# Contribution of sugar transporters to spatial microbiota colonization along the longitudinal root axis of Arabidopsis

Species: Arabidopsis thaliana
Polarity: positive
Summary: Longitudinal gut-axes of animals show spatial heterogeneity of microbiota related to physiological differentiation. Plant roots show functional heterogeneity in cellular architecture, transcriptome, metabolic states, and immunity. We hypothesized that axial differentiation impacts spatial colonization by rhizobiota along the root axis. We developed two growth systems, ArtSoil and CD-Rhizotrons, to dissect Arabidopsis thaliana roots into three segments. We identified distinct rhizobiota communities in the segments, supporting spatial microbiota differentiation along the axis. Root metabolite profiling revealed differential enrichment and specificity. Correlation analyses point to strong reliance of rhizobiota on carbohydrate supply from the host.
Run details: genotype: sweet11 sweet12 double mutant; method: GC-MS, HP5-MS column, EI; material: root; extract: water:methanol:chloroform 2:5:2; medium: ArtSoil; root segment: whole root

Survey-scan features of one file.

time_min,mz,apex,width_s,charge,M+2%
7.13,73.1,1.7e6,1,1,10
7.13,146.1,4.1e5,1,-,-
7.13,86.0,2.2e5,1,1,15
7.13,72.0,1.9e5,1,-,-
7.13,100.0,1.7e5,2,1,23
7.13,89.0,1.6e5,1,1,6
7.13,132.0,6.2e4,1,-,-
7.13,119.0,5.5e4,1,1,9
7.13,70.0,4.2e4,2,-,-
7.13,66.0,2.7e4,2,-,-
7.13,61.0,1.6e4,2,1,-
7.13,144.0,1.6e4,1,-,-
7.13,71.1,1.6e4,2,-,-
7.13,147.1,2.9e6,1,1,9
7.13,133.0,1.0e6,1,1,8
7.13,220.1,8.0e5,1,1,9
7.13,235.1,7.5e5,1,1,9
7.13,160.0,2.5e5,1,1,26
7.13,131.0,1.8e5,1,-,-
7.13,103.0,1.4e5,1,1,15
7.13,205.1,1.3e5,1,1,-
7.13,190.0,1.3e5,1,1,9
7.13,174.0,8.8e4,1,1,13
7.13,117.0,6.4e4,1,-,-
7.13,163.0,5.2e4,1,1,9
7.13,115.0,3.0e4,1,-,-
7.13,118.0,2.5e4,2,-,-
7.13,116.0,2.1e4,1,-,-
7.15,355.1,2.5e4,1,1,25
7.15,267.0,2.0e4,1,1,19
7.16,155.0,2.5e4,1,1,13
7.21,71.1,1.9e4,2,-,-
7.27,86.1,6.6e4,1,1,-
7.39,187.1,1.8e4,1,1,5
7.47,180.1,7.1e4,1,1,5
7.47,165.0,2.3e4,1,1,7
7.51,70.1,2.2e4,2,-,-
7.52,281.0,1.8e5,1,1,18
7.52,369.1,6.8e4,1,1,24
7.52,207.0,2.5e4,2,1,13
7.52,86.1,4.5e4,2,1,-
7.52,265.0,1.9e4,1,1,25
7.56,241.0,8.4e4,1,1,8
7.68,132.1,3.0e5,1,1,-
7.68,73.1,2.1e5,2,1,-
7.68,89.0,3.7e4,1,1,-
7.68,102.1,2.5e4,1,-,-
7.69,211.0,1.9e4,1,1,10
7.73,71.1,1.0e5,1,-,-
7.73,85.1,6.7e4,1,1,-
7.73,70.1,2.3e4,2,-,-
7.73,170.2,1.8e4,1,1,-
7.73,98.1,1.6e4,2,-,-
7.73,84.1,1.6e4,1,-,-
7.73,99.1,1.6e4,1,-,-
7.93,228.0,2.7e5,1,1,5
7.93,73.1,1.9e5,2,1,-
7.93,184.0,1.3e5,1,1,4
7.93,134.0,9.2e4,2,1,21
7.93,110.0,6.7e4,1,1,-
7.96,281.0,3.9e4,2,1,17
7.99,144.1,2.5e5,2,1,5
7.99,218.1,5.7e4,2,1,9
8.16,207.0,3.0e4,2,1,13
8.16,281.0,2.4e5,1,1,17
8.16,73.1,1.0e5,2,-,-
8.16,369.1,8.1e4,1,1,23
8.16,265.0,2.3e4,1,1,25
8.17,147.1,3.0e5,3,1,8
8.18,189.1,9.9e4,2,1,13
8.18,171.1,9.2e4,1,1,16
8.18,99.0,2.0e4,2,-,-
8.28,117.1,4.3e4,1,1,10
8.28,180.1,3.2e4,2,1,6
8.28,116.1,1.8e4,1,-,-
8.28,131.1,5.3e4,2,1,-
8.32,179.0,6.0e4,1,-,-
8.32,135.0,3.2e4,1,1,6
8.32,105.0,3.0e4,2,-,-
8.33,110.0,1.6e4,2,-,-
8.42,175.1,4.7e5,2,1,1
8.42,190.1,8.7e4,2,1,2
8.42,91.0,2.0e4,2,1,-
8.45,132.0,2.0e4,2,-,-
8.45,116.0,1.6e4,2,-,-
8.45,85.1,2.4e4,2,1,-
8.45,71.1,1.7e4,2,-,-
8.46,201.1,3.9e4,1,1,5
8.46,117.0,2.3e4,2,-,-
8.50,131.1,2.3e4,2,-,-
8.52,84.1,3.7e4,2,-,-
8.57,174.1,2.5e5,1,1,9
8.57,100.0,2.9e4,1,1,10
8.57,86.0,2.2e4,2,-,-
8.62,158.1,9.8e4,1,1,5
8.64,71.1,4.1e4,2,-,-
8.64,85.1,3.2e4,2,1,-
8.65,218.1,3.1e4,1,-,-
8.65,204.1,1.5e4,2,-,-
8.66,299.1,8.4e6,2,-,-
